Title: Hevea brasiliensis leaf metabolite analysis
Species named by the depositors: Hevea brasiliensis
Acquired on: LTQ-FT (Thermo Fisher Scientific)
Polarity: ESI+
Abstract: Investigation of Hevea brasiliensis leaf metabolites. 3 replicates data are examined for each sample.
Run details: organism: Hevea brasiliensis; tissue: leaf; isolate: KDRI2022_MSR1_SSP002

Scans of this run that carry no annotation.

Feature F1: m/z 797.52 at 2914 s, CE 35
strong (>30%): 519.32

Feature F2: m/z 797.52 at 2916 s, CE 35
strong (>30%): 519.32

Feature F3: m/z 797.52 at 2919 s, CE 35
strong (>30%): 519.30

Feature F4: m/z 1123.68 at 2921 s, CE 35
strong (>30%): 1065.60
medium (5-30%): 994.58 1105.64
weak (<5%): 1037.61 1066.72 1095.65

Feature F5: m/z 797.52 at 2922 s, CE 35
strong (>30%): 519.32

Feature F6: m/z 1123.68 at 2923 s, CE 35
strong (>30%): 1065.62
medium (5-30%): 994.60 1105.68
weak (<5%): 863.46 1037.62 1066.61 1095.72

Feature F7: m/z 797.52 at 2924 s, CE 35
strong (>30%): 519.31

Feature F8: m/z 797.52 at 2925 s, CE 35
strong (>30%): 519.30

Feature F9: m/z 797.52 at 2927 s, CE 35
strong (>30%): 519.32

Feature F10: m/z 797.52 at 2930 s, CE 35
strong (>30%): 519.31

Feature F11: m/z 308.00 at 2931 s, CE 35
strong (>30%): 244.06 265.94 280.01
medium (5-30%): 174.99 201.97 208.08 209.17 245.06
weak (<5%): 180.09 238.06

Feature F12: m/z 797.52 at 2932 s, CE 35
strong (>30%): 519.32

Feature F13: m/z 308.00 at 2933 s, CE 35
strong (>30%): 244.08 265.94 280.01
medium (5-30%): 174.97 201.98 208.09 209.13 245.08
weak (<5%): 180.09 238.03

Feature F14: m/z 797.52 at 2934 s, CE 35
strong (>30%): 519.33

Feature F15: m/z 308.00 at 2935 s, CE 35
strong (>30%): 244.05 265.97 280.01
medium (5-30%): 175.09 201.98 208.06 209.08 245.04
weak (<5%): 180.01 238.06

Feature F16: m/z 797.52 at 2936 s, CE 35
strong (>30%): 519.30

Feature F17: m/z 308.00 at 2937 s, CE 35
strong (>30%): 244.03 265.95 280.00
medium (5-30%): 175.08 201.98 208.11 209.18 245.13
weak (<5%): 180.02 223.05

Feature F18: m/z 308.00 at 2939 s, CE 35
strong (>30%): 244.08 265.95 280.00
medium (5-30%): 175.07 202.08 208.10 209.08 245.15
weak (<5%): 180.11 237.99

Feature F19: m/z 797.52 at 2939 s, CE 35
strong (>30%): 519.30

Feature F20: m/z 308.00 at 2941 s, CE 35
strong (>30%): 244.05 265.94 280.01
medium (5-30%): 175.03 201.98 208.10 209.12 245.05
weak (<5%): 180.03 238.10

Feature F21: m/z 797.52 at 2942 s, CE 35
strong (>30%): 519.26

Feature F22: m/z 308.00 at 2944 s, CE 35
strong (>30%): 202.08 244.04 265.94 280.01
medium (5-30%): 174.98 208.09 209.16 245.07
weak (<5%): 180.04 237.92

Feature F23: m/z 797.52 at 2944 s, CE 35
strong (>30%): 519.31

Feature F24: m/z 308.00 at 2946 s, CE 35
strong (>30%): 244.08 265.97 280.02
medium (5-30%): 175.06 202.03 208.09 209.10 245.09
weak (<5%): 180.14 216.18

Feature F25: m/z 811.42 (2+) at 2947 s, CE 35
strong (>30%): 680.20 736.71 737.49
medium (5-30%): 666.19 681.03 722.75 788.25 1164.50 1165.53 1222.59

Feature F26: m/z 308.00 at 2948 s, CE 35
strong (>30%): 202.00 244.07 265.94 279.99
medium (5-30%): 175.02 208.08 209.16 245.14
weak (<5%): 180.19 238.00

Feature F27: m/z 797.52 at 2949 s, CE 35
strong (>30%): 519.32
weak (<5%): 520.41

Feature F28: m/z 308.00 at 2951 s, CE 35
strong (>30%): 244.07 265.94 280.02
medium (5-30%): 174.98 201.97 208.09 209.10 245.13
weak (<5%): 180.14 237.98

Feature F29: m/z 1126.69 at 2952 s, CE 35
strong (>30%): 1067.65 1068.61
medium (5-30%): 996.67 1066.57 1107.64 1108.65
weak (<5%): 997.69 1039.67 1097.67 1098.64

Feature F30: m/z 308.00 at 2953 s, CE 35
strong (>30%): 244.06 265.96 279.98
medium (5-30%): 175.01 201.99 208.07 209.08 245.07
weak (<5%): 180.09 216.03

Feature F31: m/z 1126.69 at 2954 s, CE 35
strong (>30%): 1067.82 1068.66
medium (5-30%): 997.58 1066.84 1107.84 1108.70
weak (<5%): 996.65 1040.65 1097.71 1098.74

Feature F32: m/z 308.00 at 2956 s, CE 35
strong (>30%): 244.05 266.00 279.95
medium (5-30%): 175.00 202.00 208.14 209.13 245.15
weak (<5%): 180.18 216.03

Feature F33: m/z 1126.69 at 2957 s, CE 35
strong (>30%): 1067.69 1068.64
medium (5-30%): 996.62 1066.87 1107.64 1108.67
weak (<5%): 997.60 1039.67 1097.66 1098.75

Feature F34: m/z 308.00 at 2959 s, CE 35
strong (>30%): 244.08 265.93 280.01
medium (5-30%): 175.09 201.98 208.09 209.11 245.14
weak (<5%): 180.14 238.05

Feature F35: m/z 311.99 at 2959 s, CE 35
strong (>30%): 246.05 248.06 270.02 283.99
medium (5-30%): 177.09 204.06 206.09 211.06 243.98 247.08

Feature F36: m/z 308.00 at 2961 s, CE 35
strong (>30%): 244.05 266.01 280.03
medium (5-30%): 175.03 202.00 208.07 209.15 245.14
weak (<5%): 180.16 237.93

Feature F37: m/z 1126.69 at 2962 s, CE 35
strong (>30%): 1067.55 1068.63
medium (5-30%): 996.64 1107.63 1108.64
weak (<5%): 997.57 1039.67 1040.65 1097.59 1098.76

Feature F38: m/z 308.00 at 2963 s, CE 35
strong (>30%): 244.05 265.95 280.02
medium (5-30%): 174.98 202.00 208.09 209.10 245.09
weak (<5%): 180.04 238.05

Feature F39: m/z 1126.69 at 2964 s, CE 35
strong (>30%): 1067.68 1068.63
medium (5-30%): 996.61 1066.87 1107.63 1108.65
weak (<5%): 997.63 1039.68 1097.63 1098.72

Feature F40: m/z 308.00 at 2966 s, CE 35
strong (>30%): 244.04 265.94 279.99
medium (5-30%): 175.00 202.03 208.09 209.09 245.07
weak (<5%): 180.08 237.96

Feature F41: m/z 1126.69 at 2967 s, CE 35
strong (>30%): 1067.67 1068.63
medium (5-30%): 996.59 997.59 1066.87 1107.62 1108.67
weak (<5%): 1039.64 1097.58 1098.62

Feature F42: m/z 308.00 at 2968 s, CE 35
strong (>30%): 244.05 265.93 280.01
medium (5-30%): 175.01 201.99 208.11 209.12 245.08
weak (<5%): 180.10 238.00

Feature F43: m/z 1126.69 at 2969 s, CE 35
strong (>30%): 1067.53 1068.60
medium (5-30%): 996.63 997.59 1107.63 1108.62
weak (<5%): 1039.58 1040.62 1097.58 1098.74

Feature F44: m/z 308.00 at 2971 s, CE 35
strong (>30%): 244.07 265.94 279.98
medium (5-30%): 174.98 201.99 208.08 209.08 245.08
weak (<5%): 180.10 222.97

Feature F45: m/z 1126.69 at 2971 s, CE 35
strong (>30%): 1067.70 1068.65
medium (5-30%): 996.63 997.65 1066.82 1107.63 1108.65
weak (<5%): 1039.66 1040.66 1097.61

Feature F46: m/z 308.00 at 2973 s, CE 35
strong (>30%): 244.06 265.93 279.97
medium (5-30%): 175.02 201.98 208.08 209.16 245.12
weak (<5%): 180.02 238.06

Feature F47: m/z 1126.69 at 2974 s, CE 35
strong (>30%): 1067.68 1068.62
medium (5-30%): 996.64 997.68 1066.89 1107.65 1108.65
weak (<5%): 1039.82 1040.70 1098.67

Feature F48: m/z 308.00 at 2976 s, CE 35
strong (>30%): 244.05 265.98 280.01
medium (5-30%): 175.09 202.09 208.07 209.15 245.07
weak (<5%): 180.12 216.11

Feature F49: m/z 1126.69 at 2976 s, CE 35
strong (>30%): 1067.11 1067.73 1068.64 1107.67
medium (5-30%): 996.65 1108.63
weak (<5%): 997.62 1039.69 1097.58 1098.62

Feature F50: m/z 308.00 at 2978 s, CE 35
strong (>30%): 244.07 265.95 280.00
medium (5-30%): 175.08 201.98 208.11 209.16 245.07
weak (<5%): 180.05 237.99

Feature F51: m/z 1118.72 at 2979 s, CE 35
strong (>30%): 779.46 829.13 845.65 944.34 946.69 959.70 964.95 1050.73 1080.41 1094.47

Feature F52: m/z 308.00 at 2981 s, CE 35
strong (>30%): 244.04 265.95 280.00
medium (5-30%): 175.13 202.06 208.05 209.17 245.02
weak (<5%): 180.18 238.03

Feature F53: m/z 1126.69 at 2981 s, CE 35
strong (>30%): 1067.75 1068.64
medium (5-30%): 996.69 997.62 1067.07 1107.66 1108.67
weak (<5%): 1040.67 1097.64 1098.65

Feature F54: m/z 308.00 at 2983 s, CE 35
strong (>30%): 244.00 266.01 279.97
medium (5-30%): 174.99 202.06 208.11 209.16 245.06
weak (<5%): 180.09 237.96

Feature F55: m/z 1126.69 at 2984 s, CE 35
strong (>30%): 1067.67 1068.62
medium (5-30%): 996.64 997.59 1066.91 1107.61 1108.66
weak (<5%): 1039.79 1040.70 1098.65

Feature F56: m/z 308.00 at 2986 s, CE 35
strong (>30%): 202.01 244.05 265.96 280.00
medium (5-30%): 175.08 208.10 209.13 245.07
weak (<5%): 180.08 238.02

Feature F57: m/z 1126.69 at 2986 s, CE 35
strong (>30%): 1067.53 1068.61
medium (5-30%): 996.63 997.62 1107.66 1108.67
weak (<5%): 1039.66 1040.61 1097.62 1098.66

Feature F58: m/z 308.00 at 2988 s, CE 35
strong (>30%): 244.05 265.92 279.99
medium (5-30%): 174.92 201.99 208.07 209.18 245.11
weak (<5%): 180.11 237.94

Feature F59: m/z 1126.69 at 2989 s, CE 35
strong (>30%): 1067.69 1068.64
medium (5-30%): 996.62 997.57 1066.79 1107.63 1108.65
weak (<5%): 1039.63 1040.66 1098.66

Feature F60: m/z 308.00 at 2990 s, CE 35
strong (>30%): 244.07 266.01 280.01
medium (5-30%): 175.07 201.98 208.11 209.17 245.10
weak (<5%): 180.06 237.98
